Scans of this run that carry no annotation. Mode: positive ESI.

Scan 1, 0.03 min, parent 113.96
    90.9482 = 100%
    113.9640 = 83%
    91.0578 = 6%
    108.9587 = 3%

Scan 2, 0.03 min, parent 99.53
    88.0047 = 100%
    97.0100 = 48%
    86.0040 = 27%
    81.0704 = 16%
    76.9989 = 12%
    95.0093 = 11%
    87.0045 = 4%
    78.9995 = 4%

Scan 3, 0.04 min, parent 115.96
    92.9486 = 100%
    93.0371 = 57%
    75.0268 = 46%
    86.0040 = 13%
    88.0762 = 5%
    90.9482 = 4%
    110.9592 = 4%
    76.9990 = 4%
    95.0092 = 3%
    107.0002 = 3%

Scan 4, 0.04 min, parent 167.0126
    84.9603 = 100%
    149.0233 = 16%
    102.9707 = 10%
    125.9862 = 9%
    88.9531 = 7%
    140.9749 = 6%
    143.9966 = 4%

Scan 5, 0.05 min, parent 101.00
    89.0025 = 100%
    83.0497 = 55%
    98.0077 = 51%
    90.0013 = 13%
    87.0020 = 11%
    82.0116 = 10%
    99.0063 = 8%
    86.0042 = 4%
    101.0034 = 4%
    79.9973 = 3%

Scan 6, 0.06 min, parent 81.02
    79.0548 = 100%
    81.0176 = 74%

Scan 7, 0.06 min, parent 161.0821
    161.0822 = 100%
    120.0558 = 66%
    93.0452 = 33%
    121.0636 = 17%
    119.0605 = 15%
    134.0712 = 13%
    95.0608 = 12%
    96.0448 = 12%
    79.0297 = 9%
    133.0648 = 6%

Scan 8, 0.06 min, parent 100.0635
    85.0402 = 100%
    83.0861 = 10%
    82.0737 = 7%

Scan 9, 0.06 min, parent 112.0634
    112.0634 = 100%
    83.0608 = 28%
    86.0239 = 3%

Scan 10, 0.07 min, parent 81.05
    79.0548 = 100%

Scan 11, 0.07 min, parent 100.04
    85.0402 = 100%
    100.0398 = 17%
    83.0860 = 9%
    82.0736 = 8%

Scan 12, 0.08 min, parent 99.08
    81.0705 = 100%
    99.0809 = 33%
    79.0548 = 19%

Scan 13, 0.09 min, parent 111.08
    111.0808 = 100%
    93.0703 = 39%
    91.0548 = 18%
    83.0497 = 18%
    95.0495 = 7%
    83.0247 = 7%
    83.0609 = 4%
    83.0860 = 4%
    81.0705 = 4%
    93.0339 = 2%

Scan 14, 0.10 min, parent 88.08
    88.0763 = 100%
    88.0220 = 36%
    88.0480 = 24%
    88.0398 = 13%

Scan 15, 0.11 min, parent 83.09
    83.0497 = 100%
    83.0608 = 21%
    83.0861 = 20%
    83.0247 = 2%

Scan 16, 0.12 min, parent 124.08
    83.0564 = 100%
    82.0531 = 60%
    83.0504 = 14%

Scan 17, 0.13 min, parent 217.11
    173.0807 = 100%
    155.0703 = 95%
    111.0444 = 61%
    202.0777 = 26%
    89.0602 = 14%
    129.0548 = 13%
    129.0701 = 13%
    83.0497 = 12%
    130.0322 = 11%
    101.0599 = 10%

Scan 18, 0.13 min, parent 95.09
    93.0703 = 100%
    91.0548 = 13%
    79.9930 = 6%

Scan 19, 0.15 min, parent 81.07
    81.0704 = 100%
    79.0548 = 66%

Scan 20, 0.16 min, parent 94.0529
    94.0530 = 100%
    79.0549 = 4%

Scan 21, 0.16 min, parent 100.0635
    85.0402 = 100%
    83.0860 = 18%
    82.0735 = 11%

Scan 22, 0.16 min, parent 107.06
    79.0548 = 100%
    91.0547 = 9%
    105.0701 = 6%
    95.0495 = 5%
    107.0608 = 4%

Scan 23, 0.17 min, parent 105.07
    105.0702 = 100%
    79.0547 = 19%
    95.0497 = 11%
    103.0545 = 7%
    87.0048 = 6%
    91.0045 = 5%

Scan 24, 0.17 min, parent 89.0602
    87.0045 = 100%
    77.9993 = 19%

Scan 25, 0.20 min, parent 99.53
    88.0047 = 100%
    97.0099 = 52%
    81.0704 = 22%
    87.0045 = 8%
    80.9455 = 8%
    86.0044 = 7%

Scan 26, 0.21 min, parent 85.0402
    84.9602 = 100%
    85.0290 = 21%
    85.0653 = 14%

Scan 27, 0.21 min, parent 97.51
    86.0073 = 100%
    90.9482 = 34%
    77.0025 = 21%
    76.9985 = 12%
    79.0547 = 5%
    88.9527 = 4%
    79.9496 = 3%

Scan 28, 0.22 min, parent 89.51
    87.0046 = 100%
    77.9993 = 27%
    75.4966 = 5%

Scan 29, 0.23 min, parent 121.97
    116.9664 = 100%
    80.9456 = 74%
    98.9560 = 20%

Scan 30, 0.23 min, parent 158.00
    125.0026 = 100%
    106.9923 = 88%
    97.0080 = 27%
    78.9975 = 12%
    158.0026 = 6%
    111.9685 = 5%
    102.0918 = 4%

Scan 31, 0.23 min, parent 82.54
    80.0348 = 100%

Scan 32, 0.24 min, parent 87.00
    77.9994 = 100%
    76.0023 = 12%
    85.0076 = 12%

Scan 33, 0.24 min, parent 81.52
    79.0548 = 100%
    79.0184 = 88%

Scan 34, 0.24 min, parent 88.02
    86.0071 = 100%
    86.0037 = 78%
    76.9987 = 48%
    77.0021 = 45%
    88.0223 = 43%
    85.0073 = 22%
    79.0183 = 21%

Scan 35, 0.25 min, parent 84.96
    84.9602 = 100%
    85.0289 = 18%
    85.0652 = 11%
    85.0515 = 2%

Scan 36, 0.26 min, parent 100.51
    89.0024 = 100%
    83.0498 = 67%
    83.0861 = 33%
    98.0078 = 32%
    86.0042 = 27%
    76.9988 = 14%
    82.0737 = 5%
    82.9425 = 5%
    95.0094 = 3%
    87.0021 = 3%

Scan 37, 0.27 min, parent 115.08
    97.0652 = 100%
    90.9479 = 18%
    91.9485 = 15%
    97.0288 = 7%
    79.0547 = 5%

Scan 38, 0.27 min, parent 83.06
    83.0608 = 100%
    80.0350 = 19%
    77.9341 = 7%

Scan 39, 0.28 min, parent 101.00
    83.0497 = 100%
    89.0025 = 33%
    98.0076 = 14%
    101.0034 = 7%

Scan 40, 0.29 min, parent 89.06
    87.0045 = 100%
    77.9993 = 27%

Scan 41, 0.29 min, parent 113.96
    90.9482 = 100%
    113.9639 = 52%
    108.9585 = 6%
    91.0579 = 6%
    79.0547 = 3%
    96.0812 = 3%

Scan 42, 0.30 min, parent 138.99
    115.9702 = 100%
    79.9494 = 29%
    97.9598 = 12%
    121.0285 = 11%
    116.9721 = 7%
    114.9712 = 3%
    93.0704 = 3%

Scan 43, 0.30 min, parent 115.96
    93.0371 = 100%
    75.0267 = 92%
    92.9487 = 18%
    88.0760 = 6%
    95.9638 = 4%
    79.9493 = 3%
    98.0691 = 3%

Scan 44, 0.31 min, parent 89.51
    87.0045 = 100%
    77.9993 = 26%
    75.4966 = 6%
    87.5058 = 4%

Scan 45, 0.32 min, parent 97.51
    86.0076 = 100%
    90.9480 = 37%
    77.0021 = 20%
    76.9983 = 14%
    79.0550 = 11%
    79.9494 = 10%
    88.9529 = 8%
    95.0099 = 5%
    78.9503 = 4%

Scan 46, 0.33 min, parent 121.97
    116.9664 = 100%
    80.9456 = 77%
    98.9560 = 21%

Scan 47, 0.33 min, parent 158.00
    125.0026 = 100%
    106.9923 = 87%
    97.0080 = 23%
    78.9976 = 13%
    158.0026 = 5%
    111.9689 = 4%

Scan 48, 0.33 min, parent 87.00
    77.9992 = 100%
    85.0072 = 41%

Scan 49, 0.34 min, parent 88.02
    86.0070 = 100%
    86.0035 = 52%
    76.9989 = 45%
    88.0220 = 20%
    79.0183 = 14%
    77.0025 = 10%
    85.0074 = 9%
    83.1024 = 8%

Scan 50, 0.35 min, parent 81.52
    79.0549 = 100%
    79.0184 = 77%

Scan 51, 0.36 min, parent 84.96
    84.9602 = 100%
    85.0289 = 17%
    85.0653 = 11%
    85.0513 = 2%

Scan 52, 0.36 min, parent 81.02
    81.0176 = 100%
    79.0548 = 13%
    79.0183 = 3%
    78.0472 = 1%

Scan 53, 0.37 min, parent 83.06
    83.0608 = 100%
    80.0349 = 24%
    81.0339 = 13%
    77.9073 = 9%

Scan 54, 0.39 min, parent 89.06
    87.0045 = 100%
    77.9993 = 23%

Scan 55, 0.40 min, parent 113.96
    90.9482 = 100%
    113.9640 = 45%
    108.9587 = 7%
    79.0548 = 5%
    91.0579 = 4%

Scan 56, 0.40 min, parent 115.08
    97.0653 = 100%
    90.9479 = 9%
    97.0288 = 7%
    91.9486 = 6%
    79.0548 = 5%
    88.9691 = 5%
    105.1175 = 4%
    87.0450 = 4%

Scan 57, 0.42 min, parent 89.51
    87.0045 = 100%
    77.9993 = 23%
    75.4966 = 5%

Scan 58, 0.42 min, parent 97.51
    86.0070 = 100%
    86.0037 = 55%
    90.9482 = 45%
    77.0018 = 29%
    95.0093 = 24%
    76.9982 = 11%
    79.9495 = 10%
    88.9527 = 9%
    79.0549 = 8%
    77.9317 = 5%

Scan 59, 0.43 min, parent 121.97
    116.9664 = 100%
    80.9456 = 77%
    98.9560 = 20%

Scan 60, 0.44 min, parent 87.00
    77.9994 = 100%
    85.0071 = 31%

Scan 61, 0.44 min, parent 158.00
    125.0026 = 100%
    106.9922 = 83%
    97.0081 = 25%
    78.9975 = 11%
    158.0029 = 5%
    111.9687 = 5%
    102.0918 = 4%

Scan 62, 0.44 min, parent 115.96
    93.0370 = 100%
    75.0267 = 84%
    92.9485 = 23%
    115.9638 = 8%
    79.9493 = 4%
    88.0760 = 4%

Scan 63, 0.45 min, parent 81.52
    79.0185 = 100%
    79.0548 = 99%

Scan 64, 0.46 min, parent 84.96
    84.9602 = 100%
    78.0225 = 1%
    80.8688 = 1%
    75.9233 = 1%

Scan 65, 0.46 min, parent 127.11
    109.1014 = 100%
    116.9660 = 91%
    84.9602 = 81%
    81.0704 = 65%
    80.9456 = 53%
    85.9635 = 39%
    109.0650 = 35%
    85.0654 = 30%
    127.1121 = 22%
    85.9460 = 16%

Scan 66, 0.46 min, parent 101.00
    83.0497 = 100%
    89.0024 = 26%
    98.0077 = 12%
    101.0034 = 10%
    82.0116 = 8%
    82.9424 = 5%
    90.0013 = 4%
    83.0862 = 4%

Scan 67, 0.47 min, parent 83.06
    83.0610 = 100%
    80.0350 = 74%

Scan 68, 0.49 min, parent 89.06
    87.0046 = 100%
    77.9993 = 23%

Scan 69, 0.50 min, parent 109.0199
    86.0040 = 100%
    76.9988 = 41%
    95.0092 = 29%
    81.0703 = 18%
    81.0340 = 10%
    79.0218 = 8%
    82.0738 = 4%
    79.0549 = 4%

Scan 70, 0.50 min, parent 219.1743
    219.1741 = 100%
    159.0133 = 26%
    203.1434 = 11%
    204.9650 = 6%
    144.9973 = 5%
    130.9815 = 3%
    116.9660 = 1%
    90.9768 = 1%
    151.0194 = 1%
    141.0024 = 1%

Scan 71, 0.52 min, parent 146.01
    116.0055 = 100%
    107.0003 = 49%
    87.0446 = 20%
    79.0218 = 9%
    118.9676 = 9%
    125.0106 = 8%
    78.0140 = 7%
    86.0040 = 6%
    124.9898 = 6%
    115.9839 = 6%

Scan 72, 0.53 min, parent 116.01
    86.0041 = 100%
    76.9989 = 46%
    107.0004 = 37%
    93.0371 = 33%
    95.0092 = 29%
    75.0266 = 22%
    79.0218 = 5%
    92.9486 = 4%
    97.9949 = 4%
    88.0760 = 4%

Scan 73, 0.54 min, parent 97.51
    86.0041 = 100%
    76.9988 = 45%
    95.0093 = 22%
    79.0218 = 8%

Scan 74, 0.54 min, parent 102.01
    88.0004 = 100%
    83.0100 = 98%
    79.0184 = 87%
    97.0068 = 48%
    90.0241 = 48%
    78.9952 = 26%
    84.0531 = 15%
    102.0073 = 14%
    88.0237 = 12%
    95.0011 = 12%

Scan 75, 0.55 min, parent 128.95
    108.0168 = 100%
    128.9508 = 20%
    99.0115 = 7%
    100.0013 = 4%
    83.0861 = 3%

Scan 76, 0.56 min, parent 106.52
    86.0041 = 100%
    76.9989 = 51%
    95.0093 = 21%
    79.0548 = 13%
    79.0218 = 9%

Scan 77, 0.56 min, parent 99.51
    86.0041 = 100%
    76.9989 = 50%
    95.0093 = 23%
    88.0048 = 17%
    81.0704 = 9%
    87.0018 = 8%
    79.0218 = 8%
    88.0003 = 6%
    97.0104 = 4%
    77.9965 = 4%

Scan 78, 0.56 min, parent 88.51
    86.0040 = 100%
    76.9989 = 48%
    79.0218 = 9%

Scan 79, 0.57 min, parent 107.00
    86.0041 = 100%
    76.9989 = 45%
    95.0093 = 23%
    79.0548 = 17%
    79.0218 = 9%
    107.0004 = 4%

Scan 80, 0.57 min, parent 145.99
    116.0055 = 100%
    107.0003 = 33%
    125.0109 = 13%
    79.0219 = 10%
    86.0042 = 8%
    124.9901 = 6%
    97.9948 = 6%
    78.0139 = 5%
    115.9843 = 4%

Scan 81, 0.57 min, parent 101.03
    82.0116 = 100%
    83.0497 = 88%
    87.0019 = 44%
    86.0041 = 19%
    77.9967 = 19%
    91.0167 = 14%
    95.0094 = 6%
    76.9987 = 5%
    90.0238 = 5%
    98.0075 = 4%

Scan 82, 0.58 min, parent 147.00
    137.0117 = 100%
    117.0033 = 57%
    116.0055 = 39%
    107.9980 = 25%
    107.0004 = 15%
    119.0014 = 15%
    84.9601 = 13%
    79.0217 = 13%
    123.9644 = 12%
    78.0140 = 9%

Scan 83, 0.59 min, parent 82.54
    80.0349 = 100%
    80.0577 = 9%

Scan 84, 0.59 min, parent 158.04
    125.0026 = 100%
    79.0218 = 88%
    106.9923 = 85%
    80.0252 = 64%
    116.0055 = 45%
    97.0081 = 26%
    107.0002 = 26%
    80.0210 = 22%
    78.9976 = 14%
    102.0918 = 7%

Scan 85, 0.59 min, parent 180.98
    158.0169 = 100%
    101.0036 = 13%
    102.9994 = 12%
    84.9602 = 11%
    111.9686 = 9%
    152.9516 = 8%
    129.9863 = 7%
    115.9703 = 7%
    144.0011 = 7%
    156.0008 = 6%

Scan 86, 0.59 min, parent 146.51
    116.0055 = 100%
    107.0002 = 27%
    137.0109 = 14%
    125.0107 = 12%
    117.0033 = 10%
    86.0041 = 4%

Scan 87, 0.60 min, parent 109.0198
    86.0041 = 100%
    95.0093 = 35%
    76.9989 = 31%
    81.0704 = 10%
    79.0218 = 7%
    81.0341 = 7%
    88.0005 = 6%

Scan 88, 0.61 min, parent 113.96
    90.9482 = 100%
    113.9639 = 42%
    91.0578 = 12%
    86.0042 = 10%
    96.0812 = 9%
    79.0550 = 5%
    86.0606 = 4%
    108.9585 = 4%

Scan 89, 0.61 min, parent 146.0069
    116.0055 = 100%
    107.0002 = 39%
    118.9675 = 14%
    125.0107 = 13%
    79.0218 = 7%
    116.9520 = 3%
    86.0042 = 3%

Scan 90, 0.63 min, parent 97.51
    86.0041 = 100%
    76.9989 = 47%
    95.0093 = 24%
    79.0218 = 8%

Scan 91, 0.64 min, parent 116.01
    86.0041 = 100%
    93.0370 = 74%
    75.0267 = 60%
    76.9988 = 39%
    107.0004 = 33%
    95.0094 = 24%
    88.0762 = 9%
    92.9485 = 6%
    79.0218 = 6%
    98.0684 = 4%

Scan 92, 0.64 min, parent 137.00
    116.0055 = 100%
    107.0003 = 48%
    86.0041 = 28%
    76.9988 = 15%
    125.0107 = 7%
    97.9948 = 6%
    81.0705 = 6%
    95.0093 = 6%
    95.0860 = 5%
    109.0652 = 4%

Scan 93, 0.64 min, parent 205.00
    190.9851 = 100%
    144.9974 = 58%
    130.9819 = 43%
    192.9641 = 26%
    116.9664 = 15%
    205.0009 = 14%
    176.9696 = 13%
    174.9537 = 7%
    162.9537 = 6%
    80.9456 = 4%

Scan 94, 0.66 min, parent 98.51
    86.0041 = 100%
    76.9989 = 41%
    87.0050 = 26%
    95.0093 = 18%
    81.0705 = 14%
    79.0218 = 7%
    90.9482 = 4%

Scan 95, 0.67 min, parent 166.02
    143.0022 = 100%
    128.9866 = 30%
    142.9670 = 17%
    114.9712 = 5%

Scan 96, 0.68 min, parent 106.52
    86.0041 = 100%
    79.0548 = 42%
    76.9989 = 35%
    95.0093 = 21%
    79.0218 = 9%

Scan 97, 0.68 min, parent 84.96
    84.9602 = 100%
    85.0289 = 19%
    85.0654 = 15%

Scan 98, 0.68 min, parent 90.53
    88.0048 = 100%
    79.0184 = 96%
    88.0236 = 37%
    86.0041 = 23%
    76.9987 = 5%
    84.9462 = 4%
    87.0047 = 4%

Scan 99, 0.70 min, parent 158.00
    125.0026 = 100%
    106.9923 = 95%
    97.0080 = 26%
    79.0218 = 17%
    80.0252 = 13%
    78.9976 = 13%
    116.0055 = 9%
    102.0919 = 4%
    158.0029 = 4%
    111.9686 = 4%

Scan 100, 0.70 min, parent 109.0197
    86.0040 = 100%
    76.9988 = 44%
    95.0092 = 28%
    81.0705 = 15%
    79.0217 = 9%
    81.0340 = 8%
    78.0141 = 5%

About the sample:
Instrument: Q Exactive
This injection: dose: 1 nM; run type: standard; method: Q Exactive; material: mixture of 137 standard compounds
Study: 137 Standarts QE No Background
Keywords: Calibration Curve, 137 Standards
